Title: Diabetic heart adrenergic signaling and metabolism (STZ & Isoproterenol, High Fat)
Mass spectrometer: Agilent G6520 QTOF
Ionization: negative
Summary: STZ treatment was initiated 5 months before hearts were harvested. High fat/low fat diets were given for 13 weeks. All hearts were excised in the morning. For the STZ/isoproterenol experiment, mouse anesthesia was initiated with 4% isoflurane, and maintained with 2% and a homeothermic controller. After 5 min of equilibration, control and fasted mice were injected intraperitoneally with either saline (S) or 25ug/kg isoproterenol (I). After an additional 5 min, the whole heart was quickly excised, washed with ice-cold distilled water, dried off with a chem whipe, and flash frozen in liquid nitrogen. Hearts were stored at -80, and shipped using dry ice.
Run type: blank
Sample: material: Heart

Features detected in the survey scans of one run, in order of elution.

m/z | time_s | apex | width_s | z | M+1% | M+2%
921.837 | 417 | 1.8e3 | 13 | - | - | -
846.836 | 417 | 1.8e3 | 16 | - | - | -
897.848 | 417 | 1.7e3 | 30 | - | - | -
791.892 | 417 | 1.6e3 | 8 | - | - | -
654.887 | 417 | 1.6e3 | 13 | - | - | -
918.810 | 417 | 1.5e3 | 13 | - | - | -
948.792 | 417 | 1.5e3 | 7 | - | - | -
953.807 | 417 | 1.4e3 | 13 | - | - | -
564.853 | 418 | 4.6e3 | 84 | - | - | -
60.013 | 418 | 2.8e3 | 105 | - | - | -
769.851 | 418 | 2.4e3 | 47 | 1 | 63 | -
198.065 | 418 | 2.3e3 | 69 | - | - | -
722.872 | 418 | 2.3e3 | 21 | - | - | -
794.871 | 418 | 2.1e3 | 6 | - | - | -
396.956 | 418 | 1.9e3 | 71 | - | - | -
642.896 | 418 | 1.8e3 | 18 | - | - | -
674.908 | 418 | 1.7e3 | 13 | - | - | -
807.932 | 418 | 1.7e3 | 5 | - | - | -
646.852 | 419 | 5.8e3 | 90 | - | - | -
176.975 | 419 | 4.6e3 | 169 | - | - | -
709.923 | 419 | 4.0e3 | 43 | - | - | -
285.086 | 419 | 3.0e3 | 51 | - | - | -
271.086 | 419 | 2.3e3 | 66 | - | - | -
940.778 | 419 | 2.2e3 | 31 | - | - | -
724.872 | 419 | 2.0e3 | 24 | - | - | -
818.846 | 419 | 2.0e3 | 16 | - | - | -
1120.778 | 419 | 1.9e3 | 12 | - | - | -
675.886 | 419 | 1.8e3 | 8 | - | - | -
782.874 | 419 | 1.7e3 | 12 | - | - | -
1001.841 | 419 | 1.6e3 | 15 | - | - | -
840.819 | 419 | 1.6e3 | 12 | - | - | -
938.863 | 419 | 1.6e3 | 8 | - | - | -
789.847 | 419 | 1.6e3 | 32 | - | - | -
936.810 | 419 | 1.6e3 | 16 | - | - | -
478.958 | 419 | 1.5e3 | 15 | - | - | -
746.482 | 419 | 1.5e3 | 6 | - | - | -
850.841 | 420 | 5.1e3 | 64 | - | - | -
681.922 | 420 | 3.7e3 | 32 | - | - | -
130.045 | 420 | 3.0e3 | 91 | - | - | -
330.978 | 420 | 2.8e3 | 81 | - | - | -
741.894 | 420 | 2.3e3 | 25 | - | - | -
600.942 | 420 | 2.1e3 | 30 | - | - | -
822.851 | 420 | 1.8e3 | 25 | - | - | -
812.844 | 420 | 1.6e3 | 22 | - | - | -
1144.748 | 420 | 1.5e3 | 11 | - | - | -
965.967 | 420 | 1.5e3 | 30 | - | - | -
784.837 | 420 | 1.5e3 | 23 | - | - | -
126.994 | 420 | 5.2e3 | 85 | - | - | -
143.013 | 420 | 4.2e3 | 138 | - | - | -
844.556 | 420 | 4.1e3 | 59 | - | - | -
733.891 | 420 | 2.9e3 | 19 | - | - | -
826.565 | 420 | 2.2e3 | 41 | - | - | -
845.902 | 420 | 2.2e3 | 5 | - | - | -
912.828 | 420 | 2.1e3 | 27 | - | - | -
683.886 | 420 | 2.1e3 | 29 | - | - | -
777.856 | 420 | 2.0e3 | 28 | - | - | -
863.839 | 420 | 1.8e3 | 22 | - | - | -
1040.750 | 420 | 1.6e3 | 23 | - | - | -
287.969 | 420 | 1.5e3 | 21 | - | - | -
675.876 | 420 | 1.5e3 | 16 | - | - | -
883.818 | 420 | 1.4e3 | 19 | - | - | -
391.272 | 421 | 6.5e3 | 69 | 1 | 34 | -
716.890 | 421 | 3.3e3 | 71 | - | - | -
752.814 | 421 | 3.2e3 | 103 | - | - | -
663.887 | 421 | 3.1e3 | 60 | - | - | -
803.904 | 421 | 3.1e3 | 33 | - | - | -
517.936 | 421 | 2.6e3 | 96 | - | - | -
754.885 | 421 | 2.2e3 | 30 | - | - | -
610.903 | 421 | 2.1e3 | 17 | - | - | -
818.852 | 421 | 2.1e3 | 17 | - | - | -
688.889 | 421 | 1.8e3 | 34 | - | - | -
945.807 | 421 | 1.8e3 | 29 | - | - | -
1114.814 | 421 | 1.7e3 | 19 | - | - | -
775.868 | 421 | 1.6e3 | 24 | - | - | -
1070.716 | 421 | 1.5e3 | 28 | - | - | -
248.972 | 421 | 1.5e3 | 19 | - | - | -
590.996 | 422 | 5.9e3 | 116 | - | - | -
164.969 | 422 | 3.9e3 | 140 | - | - | -
451.969 | 422 | 3.3e3 | 104 | - | - | -
909.869 | 422 | 2.7e3 | 10 | - | - | -
1080.779 | 422 | 2.7e3 | 44 | - | - | -
712.892 | 422 | 2.5e3 | 19 | - | - | -
796.898 | 422 | 2.4e3 | 10 | - | - | -
839.851 | 422 | 2.4e3 | 34 | - | - | -
904.830 | 422 | 2.1e3 | 9 | - | - | -
900.825 | 422 | 2.1e3 | 33 | - | - | -
1027.795 | 422 | 2.1e3 | 23 | - | - | -
678.860 | 422 | 2.0e3 | 65 | - | - | -
736.867 | 422 | 1.9e3 | 9 | - | - | -
1092.761 | 422 | 1.9e3 | 12 | - | - | -
835.857 | 422 | 1.8e3 | 8 | - | - | -
852.827 | 422 | 1.8e3 | 32 | - | - | -
846.857 | 422 | 1.8e3 | 6 | - | - | -
1028.764 | 422 | 1.7e3 | 10 | - | - | -
1145.733 | 422 | 1.6e3 | 26 | 1 | 94 | -
1006.781 | 422 | 1.6e3 | 6 | - | - | -
586.930 | 422 | 1.6e3 | 8 | - | - | -
963.801 | 422 | 1.5e3 | 27 | - | - | -
669.885 | 422 | 1.4e3 | 12 | - | - | -
998.793 | 423 | 3.3e3 | 29 | - | - | -
697.946 | 423 | 2.6e3 | 19 | - | - | -
933.824 | 423 | 2.5e3 | 36 | - | - | -
1104.748 | 423 | 2.4e3 | 23 | - | - | -
739.942 | 423 | 2.4e3 | 13 | - | - | -
623.892 | 423 | 2.3e3 | 70 | - | - | -
658.892 | 423 | 2.2e3 | 6 | - | - | -
757.869 | 423 | 2.1e3 | 23 | - | - | -
934.797 | 423 | 2.0e3 | 21 | - | - | -
720.466 | 423 | 1.8e3 | 12 | - | - | -
581.901 | 423 | 1.8e3 | 31 | - | - | -
897.864 | 423 | 1.7e3 | 13 | - | - | -
1122.741 | 423 | 1.6e3 | 18 | - | - | -
572.900 | 423 | 1.6e3 | 50 | - | - | -
1046.718 | 423 | 1.6e3 | 22 | - | - | -
314.956 | 423 | 1.5e3 | 6 | - | - | -
797.003 | 423 | 1.5e3 | 18 | - | - | -
810.848 | 424 | 6.3e3 | 72 | 1 | 35 | -
714.986 | 424 | 5.0e3 | 14 | - | - | -
657.962 | 424 | 3.6e3 | 32 | - | - | -
1014.821 | 424 | 3.1e3 | 46 | - | - | -
1008.862 | 424 | 2.5e3 | 26 | - | - | -
815.879 | 424 | 2.2e3 | 18 | - | - | -
627.926 | 424 | 2.1e3 | 13 | - | - | -
948.797 | 424 | 1.9e3 | 18 | - | - | -
1133.743 | 424 | 1.7e3 | 17 | - | - | -
1010.786 | 424 | 1.7e3 | 19 | - | - | -
1051.770 | 424 | 1.7e3 | 8 | - | - | -
1128.710 | 424 | 1.5e3 | 10 | - | - | -
493.974 | 425 | 5.8e3 | 102 | - | - | -
1056.813 | 425 | 3.2e3 | 28 | - | - | -
125.997 | 425 | 3.2e3 | 118 | - | - | -
125.002 | 425 | 2.6e3 | 123 | - | - | -
851.837 | 425 | 2.6e3 | 28 | - | - | -
724.875 | 425 | 2.5e3 | 23 | - | - | -
736.870 | 425 | 2.0e3 | 24 | - | - | -
999.839 | 425 | 1.9e3 | 14 | - | - | -
898.806 | 425 | 1.9e3 | 10 | - | - | -
871.834 | 425 | 1.9e3 | 28 | - | - | -
975.812 | 425 | 1.8e3 | 24 | - | - | -
624.892 | 425 | 1.7e3 | 12 | - | - | -
1035.783 | 425 | 1.6e3 | 13 | - | - | -
875.807 | 425 | 1.5e3 | 13 | - | - | -
1064.761 | 425 | 1.5e3 | 9 | - | - | -
987.787 | 425 | 1.5e3 | 11 | - | - | -
892.841 | 426 | 5.7e3 | 56 | - | - | -
533.967 | 426 | 4.3e3 | 84 | - | - | -
932.837 | 426 | 4.0e3 | 52 | - | - | -
990.867 | 426 | 3.7e3 | 29 | 1 | 63 | -
916.805 | 426 | 3.3e3 | 55 | - | - | -
874.815 | 426 | 2.8e3 | 26 | - | - | -
1038.797 | 426 | 2.7e3 | 43 | - | - | -
369.967 | 426 | 2.5e3 | 70 | - | - | -
847.855 | 426 | 2.3e3 | 27 | - | - | -
842.838 | 426 | 2.1e3 | 34 | - | - | -
316.102 | 426 | 2.0e3 | 80 | - | - | -
841.920 | 426 | 1.9e3 | 52 | - | - | -
910.826 | 426 | 1.9e3 | 11 | - | - | -
1138.780 | 426 | 1.8e3 | 29 | - | - | -
788.871 | 426 | 1.7e3 | 7 | - | - | -
652.871 | 426 | 1.6e3 | 13 | - | - | -
1044.802 | 426 | 1.6e3 | 10 | - | - | -
770.851 | 426 | 1.6e3 | 10 | - | - | -
1170.699 | 426 | 1.6e3 | 5 | - | - | -
664.878 | 426 | 1.5e3 | 15 | - | - | -
929.833 | 426 | 1.5e3 | 25 | - | - | -
1011.777 | 426 | 1.5e3 | 29 | - | - | -
950.871 | 427 | 5.3e3 | 37 | - | - | -
820.926 | 427 | 5.0e3 | 39 | - | - | -
768.844 | 427 | 4.6e3 | 78 | - | - | -
745.884 | 427 | 3.9e3 | 35 | - | - | -
721.912 | 427 | 3.9e3 | 32 | - | - | -
557.935 | 427 | 2.8e3 | 49 | - | - | -
765.875 | 427 | 2.6e3 | 34 | - | - | -
610.902 | 427 | 2.6e3 | 12 | - | - | -
909.857 | 427 | 2.5e3 | 34 | - | - | -
885.893 | 427 | 2.4e3 | 22 | - | - | -
962.829 | 427 | 2.3e3 | 25 | - | - | -
471.013 | 427 | 1.8e3 | 13 | - | - | -
1003.816 | 427 | 1.7e3 | 19 | - | - | -
1068.769 | 427 | 1.7e3 | 10 | - | - | -
800.551 | 427 | 1.7e3 | 30 | - | - | -
1001.852 | 427 | 1.7e3 | 5 | - | - | -
494.885 | 427 | 1.6e3 | 7 | - | - | -
876.830 | 427 | 1.5e3 | 12 | - | - | -
1100.746 | 427 | 1.5e3 | 16 | - | - | -
967.872 | 427 | 1.5e3 | 11 | - | - | -
728.852 | 428 | 6.5e3 | 80 | - | - | -
329.973 | 428 | 5.5e3 | 106 | - | - | -
974.825 | 428 | 4.6e3 | 48 | - | - | -
615.956 | 428 | 4.3e3 | 38 | 1 | 41 | -
709.911 | 428 | 3.5e3 | 29 | - | - | -
834.814 | 428 | 3.5e3 | 48 | - | - | -
510.002 | 428 | 3.1e3 | 86 | - | - | -
494.977 | 428 | 2.6e3 | 85 | - | - | -
659.912 | 428 | 2.4e3 | 17 | - | - | -
921.831 | 428 | 2.2e3 | 14 | - | - | -
942.857 | 428 | 2.1e3 | 5 | - | - | -
986.802 | 428 | 2.1e3 | 27 | - | - | -
794.874 | 428 | 2.1e3 | 5 | - | - | -
1162.766 | 428 | 2.0e3 | 24 | - | - | -
1039.782 | 428 | 1.9e3 | 9 | - | - | -
816.832 | 428 | 1.8e3 | 14 | - | - | -
951.845 | 428 | 1.8e3 | 9 | - | - | -
1004.769 | 428 | 1.7e3 | 21 | - | - | -
1081.757 | 428 | 1.7e3 | 12 | - | - | -
1109.767 | 428 | 1.6e3 | 12 | - | - | -
640.891 | 428 | 1.6e3 | 6 | - | - | -
894.837 | 428 | 1.5e3 | 15 | - | - | -
908.876 | 429 | 6.2e3 | 57 | - | - | -
778.947 | 429 | 5.9e3 | 39 | - | - | -
692.891 | 429 | 3.4e3 | 36 | - | - | -
966.898 | 429 | 3.3e3 | 30 | - | - | -
827.871 | 429 | 3.0e3 | 26 | - | - | -
774.877 | 429 | 2.9e3 | 50 | - | - | -
792.822 | 429 | 2.8e3 | 39 | - | - | -
668.909 | 429 | 2.4e3 | 32 | - | - | -
671.885 | 429 | 2.2e3 | 41 | - | - | -
1104.737 | 429 | 2.0e3 | 12 | - | - | -
888.834 | 429 | 1.8e3 | 28 | - | - | -
812.849 | 429 | 1.8e3 | 13 | - | - | -
1121.753 | 429 | 1.8e3 | 31 | - | - | -
994.780 | 429 | 1.7e3 | 7 | - | - | -
823.866 | 429 | 1.6e3 | 15 | - | - | -
475.951 | 429 | 1.6e3 | 49 | - | - | -
1000.789 | 429 | 1.5e3 | 13 | - | - | -
884.909 | 430 | 6.3e3 | 48 | - | - | -
974.839 | 430 | 4.7e3 | 22 | - | - | -
428.003 | 430 | 3.9e3 | 116 | 1 | 40 | -
599.931 | 430 | 3.9e3 | 73 | - | - | -
798.872 | 430 | 2.8e3 | 43 | - | - | -
754.896 | 430 | 2.6e3 | 8 | - | - | -
815.859 | 430 | 2.5e3 | 18 | - | - | -
869.860 | 430 | 2.4e3 | 33 | - | - | -
740.879 | 430 | 2.1e3 | 28 | - | - | -
750.886 | 430 | 1.9e3 | 40 | - | - | -
852.582 | 430 | 1.9e3 | 30 | - | - | -
746.861 | 430 | 1.8e3 | 8 | - | - | -
1097.777 | 430 | 1.7e3 | 10 | - | - | -
876.841 | 430 | 1.6e3 | 13 | - | - | -
1186.729 | 430 | 1.6e3 | 23 | 1 | 75 | -
1093.750 | 430 | 1.6e3 | 13 | - | - | -
1098.763 | 430 | 1.6e3 | 21 | - | - | -
1023.781 | 430 | 1.6e3 | 12 | - | - | -
857.833 | 430 | 1.5e3 | 9 | - | - | -
1054.754 | 430 | 1.5e3 | 9 | - | - | -
762.481 | 431 | 4.7e3 | 35 | 1 | 58 | -
845.893 | 431 | 2.2e3 | 12 | - | - | -
729.872 | 431 | 2.2e3 | 41 | - | - | -
630.904 | 431 | 2.1e3 | 10 | - | - | -
859.843 | 431 | 2.0e3 | 11 | - | - | -
984.874 | 431 | 2.0e3 | 7 | - | - | -
1062.759 | 431 | 2.0e3 | 27 | - | - | -
1010.772 | 431 | 1.9e3 | 33 | - | - | -
1122.723 | 431 | 1.6e3 | 9 | - | - | -
1116.738 | 431 | 1.5e3 | 23 | - | - | -
1034.763 | 431 | 1.5e3 | 39 | - | - | -
1059.754 | 431 | 1.5e3 | 11 | - | - | -
206.000 | 432 | 3.8e3 | 105 | - | - | -
692.882 | 432 | 3.3e3 | 39 | - | - | -
851.841 | 432 | 2.5e3 | 33 | - | - | -
712.884 | 432 | 2.4e3 | 24 | - | - | -
741.886 | 432 | 2.3e3 | 7 | - | - | -
782.863 | 432 | 2.0e3 | 6 | 1 | 60 | -
839.835 | 432 | 2.0e3 | 21 | - | - | -
1057.783 | 432 | 1.9e3 | 28 | - | - | -
992.805 | 432 | 1.9e3 | 20 | - | - | -
999.822 | 432 | 1.8e3 | 10 | - | - | -
586.923 | 432 | 1.8e3 | 12 | - | - | -
1088.726 | 432 | 1.6e3 | 14 | - | - | -
938.859 | 432 | 1.6e3 | 11 | - | - | -
990.850 | 433 | 3.3e3 | 28 | - | - | -
1032.843 | 433 | 2.8e3 | 20 | - | - | -
651.894 | 433 | 2.7e3 | 9 | - | - | -
880.860 | 433 | 2.5e3 | 6 | - | - | -
893.832 | 433 | 2.1e3 | 19 | - | - | -
822.859 | 433 | 2.1e3 | 22 | - | - | -
951.828 | 433 | 2.0e3 | 26 | - | - | -
927.860 | 433 | 2.0e3 | 10 | - | - | -
1092.747 | 433 | 1.8e3 | 12 | - | - | -
818.839 | 433 | 1.8e3 | 16 | - | - | -
347.006 | 433 | 1.5e3 | 49 | - | - | -
1139.764 | 433 | 1.5e3 | 7 | - | - | -
478.956 | 433 | 1.5e3 | 13 | - | - | -
697.942 | 434 | 2.7e3 | 8 | - | - | -
845.875 | 434 | 2.4e3 | 11 | - | - | -
700.890 | 434 | 2.3e3 | 16 | - | - | -
698.885 | 434 | 2.3e3 | 9 | - | - | -
835.844 | 434 | 2.2e3 | 38 | - | - | -
289.045 | 434 | 1.8e3 | 9 | - | - | -
871.817 | 434 | 1.8e3 | 19 | - | - | -
970.789 | 434 | 1.6e3 | 9 | - | - | -
1109.748 | 434 | 1.5e3 | 7 | - | - | -
552.010 | 435 | 4.3e3 | 58 | - | - | -
412.978 | 435 | 2.7e3 | 80 | - | - | -
618.915 | 435 | 2.3e3 | 9 | - | - | -
1015.815 | 435 | 2.1e3 | 13 | - | - | -
794.859 | 435 | 2.1e3 | 21 | - | - | -
991.836 | 435 | 1.9e3 | 9 | - | - | -
734.847 | 435 | 1.9e3 | 22 | - | - | -
1044.791 | 435 | 1.7e3 | 16 | - | - | -
929.820 | 435 | 1.7e3 | 13 | - | - | -
1039.765 | 435 | 1.6e3 | 13 | - | - | -
1186.707 | 435 | 1.6e3 | 7 | - | - | -
560.954 | 435 | 1.5e3 | 24 | - | - | -
848.818 | 435 | 1.4e3 | 10 | - | - | -
721.903 | 436 | 3.5e3 | 25 | - | - | -
1032.825 | 436 | 3.0e3 | 13 | - | - | -
733.869 | 436 | 2.5e3 | 31 | - | - | -
780.871 | 436 | 2.2e3 | 30 | - | - | -
1110.714 | 436 | 1.7e3 | 23 | - | - | -
630.894 | 436 | 1.7e3 | 11 | - | - | -
1120.770 | 436 | 1.7e3 | 10 | - | - | -
1046.728 | 436 | 1.7e3 | 11 | - | - | -
1045.764 | 436 | 1.7e3 | 11 | - | - | -
1162.743 | 436 | 1.7e3 | 9 | - | - | -
821.898 | 436 | 1.7e3 | 16 | - | - | -
840.814 | 436 | 1.6e3 | 20 | - | - | -
534.968 | 436 | 1.6e3 | 45 | - | - | -
1152.691 | 436 | 1.5e3 | 18 | - | - | -
306.013 | 437 | 4.7e3 | 112 | - | - | -
745.878 | 437 | 3.1e3 | 29 | - | - | -
992.782 | 437 | 2.1e3 | 17 | - | - | -
741.878 | 437 | 2.0e3 | 11 | - | - | -
788.841 | 437 | 1.7e3 | 8 | - | - | -
1074.756 | 437 | 1.6e3 | 12 | - | - | -
934.799 | 437 | 1.6e3 | 7 | - | - | -
1033.789 | 437 | 1.6e3 | 9 | - | - | -
1098.734 | 437 | 1.6e3 | 9 | - | - | -
763.900 | 438 | 3.2e3 | 9 | - | - | -
705.881 | 438 | 2.5e3 | 27 | - | - | -
880.840 | 438 | 2.4e3 | 18 | - | - | -
1038.777 | 438 | 2.1e3 | 25 | - | - | -
828.828 | 438 | 2.1e3 | 13 | - | - | -
647.877 | 438 | 2.1e3 | 48 | - | - | -
627.906 | 438 | 2.0e3 | 22 | - | - | -
770.862 | 438 | 1.9e3 | 8 | - | - | -
765.855 | 438 | 1.9e3 | 17 | - | - | -
917.815 | 438 | 1.9e3 | 8 | - | - | -
962.820 | 438 | 1.8e3 | 8 | - | - | -
682.935 | 438 | 1.8e3 | 12 | - | - | -
1040.756 | 438 | 1.8e3 | 12 | - | - | -
927.843 | 438 | 1.7e3 | 15 | - | - | -
968.803 | 438 | 1.7e3 | 11 | - | - | -
1128.717 | 438 | 1.6e3 | 8 | - | - | -
953.801 | 438 | 1.6e3 | 11 | - | - | -
1003.800 | 438 | 1.5e3 | 16 | - | - | -
657.954 | 439 | 3.3e3 | 8 | - | - | -
804.849 | 439 | 2.5e3 | 12 | - | - | -
933.815 | 439 | 2.2e3 | 13 | - | - | -
856.848 | 439 | 2.2e3 | 7 | - | - | -
898.795 | 439 | 2.1e3 | 34 | - | - | -
847.841 | 439 | 1.9e3 | 12 | - | - | -
870.803 | 439 | 1.8e3 | 6 | - | - | -
921.814 | 439 | 1.7e3 | 8 | - | - | -
799.830 | 439 | 1.7e3 | 31 | - | - | -
1096.795 | 439 | 1.7e3 | 14 | - | - | -
1174.722 | 439 | 1.6e3 | 8 | - | - | -
903.860 | 439 | 1.5e3 | 21 | - | - | -
615.949 | 440 | 3.7e3 | 29 | - | - | -
966.886 | 440 | 2.9e3 | 13 | - | - | -
697.934 | 440 | 2.8e3 | 9 | - | - | -
1008.853 | 440 | 2.4e3 | 9 | 1 | 61 | -
224.013 | 440 | 2.3e3 | 106 | - | - | -
750.872 | 440 | 1.9e3 | 14 | - | - | -
553.004 | 440 | 1.6e3 | 41 | - | - | -
886.835 | 441 | 2.2e3 | 38 | - | - | -
668.892 | 441 | 2.0e3 | 6 | - | - | -
676.877 | 441 | 1.9e3 | 12 | - | - | -
835.827 | 441 | 1.9e3 | 17 | - | - | -
1090.821 | 441 | 1.7e3 | 7 | - | - | -
1033.768 | 441 | 1.6e3 | 15 | - | - | -
854.843 | 441 | 1.5e3 | 12 | - | - | -
967.850 | 441 | 1.5e3 | 13 | - | - | -
730.868 | 442 | 2.3e3 | 32 | - | - | -
780.860 | 442 | 2.2e3 | 6 | - | - | -
885.876 | 442 | 2.0e3 | 8 | - | - | -
528.946 | 442 | 1.9e3 | 10 | - | - | -
1034.745 | 442 | 1.8e3 | 12 | - | - | -
1004.746 | 442 | 1.6e3 | 15 | - | - | -
1000.772 | 442 | 1.5e3 | 17 | - | - | -
630.885 | 442 | 1.5e3 | 16 | - | - | -
1121.733 | 442 | 1.5e3 | 10 | - | - | -
1104.717 | 442 | 1.5e3 | 8 | - | - | -
1062.729 | 442 | 1.4e3 | 15 | - | - | -
860.888 | 443 | 3.2e3 | 10 | - | - | -
681.906 | 443 | 3.2e3 | 18 | - | - | -
798.864 | 443 | 2.7e3 | 9 | - | - | -
763.888 | 443 | 2.4e3 | 17 | - | - | -
910.806 | 443 | 2.3e3 | 20 | - | - | -
909.831 | 443 | 2.2e3 | 16 | - | - | -
674.894 | 443 | 2.1e3 | 29 | - | - | -
811.843 | 443 | 2.0e3 | 9 | - | - | -
779.905 | 443 | 2.0e3 | 17 | - | - | -
839.823 | 443 | 1.8e3 | 8 | - | - | -
1128.688 | 443 | 1.5e3 | 10 | - | - | -
917.797 | 443 | 1.4e3 | 12 | - | - | -
779.921 | 444 | 1.9e3 | 11 | - | - | -
659.884 | 444 | 1.8e3 | 29 | - | - | -
838.840 | 444 | 1.7e3 | 23 | - | - | -
751.855 | 444 | 1.7e3 | 15 | - | - | -
